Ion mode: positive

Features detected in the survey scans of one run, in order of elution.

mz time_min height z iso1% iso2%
115.965 10.27 2.7e1 - - -
184.986 10.27 1.8e1 - - -
261.218 10.27 1.1e1 - - -
113.010 10.27 8.1e0 - - -
114.977 10.28 8.4e0 - - -
258.883 10.30 1.0e1 - - -
112.515 10.30 9.1e0 - - -
139.990 10.31 2.9e1 - - -
169.975 10.31 1.2e1 - - -
241.882 10.32 1.5e1 - - -
191.179 10.32 7.1e0 - - -
111.517 10.32 1.8e1 - - -
130.008 10.32 1.7e1 - - -
366.155 10.33 1.7e1 - - -
156.963 10.34 7.4e0 - - -
130.967 10.35 3.8e1 - - -
360.312 10.35 1.9e1 - - -
158.002 10.36 2.8e1 - - -
128.956 10.37 3.4e1 - - -
117.964 10.37 1.0e1 - - -
171.993 10.37 6.1e0 - - -
452.244 10.38 5.1e0 - - -
295.222 10.40 8.1e0 - - -
201.002 10.40 5.1e0 - - -
143.961 10.41 2.1e1 - - -
154.998 10.41 1.4e1 - - -
309.205 10.41 8.1e0 - - -
124.963 10.41 5.1e0 - - -
261.224 10.42 3.8e1 - - -
700.348 10.42 2.9e1 - - -
366.139 10.42 2.2e1 - - -
368.136 10.42 1.8e1 - - -
101.076 10.42 9.0e0 - - -
142.989 10.42 6.1e0 - - -
139.986 10.43 2.2e1 - - -
659.352 10.43 3.6e1 - - -
704.313 10.44 1.0e1 - - -
140.999 10.45 1.8e1 - - -
184.991 10.45 1.7e1 - - -
367.150 10.46 3.8e1 - - -
677.371 10.46 1.7e1 - - -
100.010 10.46 7.1e0 - - -
285.123 10.46 5.1e0 - - -
731.285 10.47 4.3e1 - - -
368.143 10.47 2.9e1 - - -
366.134 10.47 1.9e1 - - -
111.981 10.47 9.8e0 - - -
700.363 10.48 3.5e1 - - -
101.072 10.48 9.1e0 - - -
279.228 10.48 8.1e0 - - -
708.384 10.48 5.1e0 - - -
659.358 10.49 4.7e1 - - -
335.251 10.49 4.5e1 - - -
477.278 10.50 2.8e1 - - -
732.279 10.51 1.4e1 - - -
573.222 10.51 6.1e0 - - -
117.960 10.52 9.9e0 - - -
569.239 10.53 8.1e0 - - -
153.985 10.53 6.1e0 - - -
186.958 10.54 4.2e1 - - -
112.959 10.55 1.6e1 - - -
275.202 10.55 7.1e0 - - -
139.990 10.56 2.9e1 - - -
100.014 10.57 1.0e1 - - -
130.008 10.58 1.9e1 - - -
143.961 10.58 1.8e1 - - -
111.983 10.59 1.6e1 - - -
113.014 10.60 1.3e1 - - -
114.975 10.60 1.2e1 - - -
102.014 10.60 9.1e0 - - -
147.967 10.60 5.1e0 - - -
112.519 10.61 1.0e1 - - -
101.502 10.61 7.1e0 - - -
146.978 10.61 5.1e0 - - -
701.324 10.62 1.1e1 - - -
110.524 10.62 6.1e0 - - -
111.519 10.63 2.5e1 - - -
102.091 10.63 5.1e0 - - -
695.388 10.64 2.2e1 - - -
100.008 10.64 7.1e0 - - -
733.298 10.65 7.1e0 - - -
520.274 10.65 4.6e1 - - -
144.980 10.65 7.1e0 - - -
100.508 10.66 3.2e1 - - -
286.621 10.66 7.1e0 - - -
171.157 10.66 5.1e0 - - -
113.016 10.67 1.3e1 - - -
115.965 10.68 2.4e1 - - -
201.007 10.68 6.4e0 - - -
114.970 10.68 6.1e0 - - -
184.986 10.70 2.0e1 - - -
223.980 10.70 5.1e0 - - -
241.883 10.72 1.8e1 - - -
659.354 10.72 1.4e1 - - -
572.236 10.72 8.1e0 - - -
143.958 10.73 1.7e1 - - -
159.971 10.73 1.1e1 - - -
722.414 10.73 7.1e0 - - -
335.258 10.75 3.6e1 - - -
497.304 10.75 1.6e1 - - -
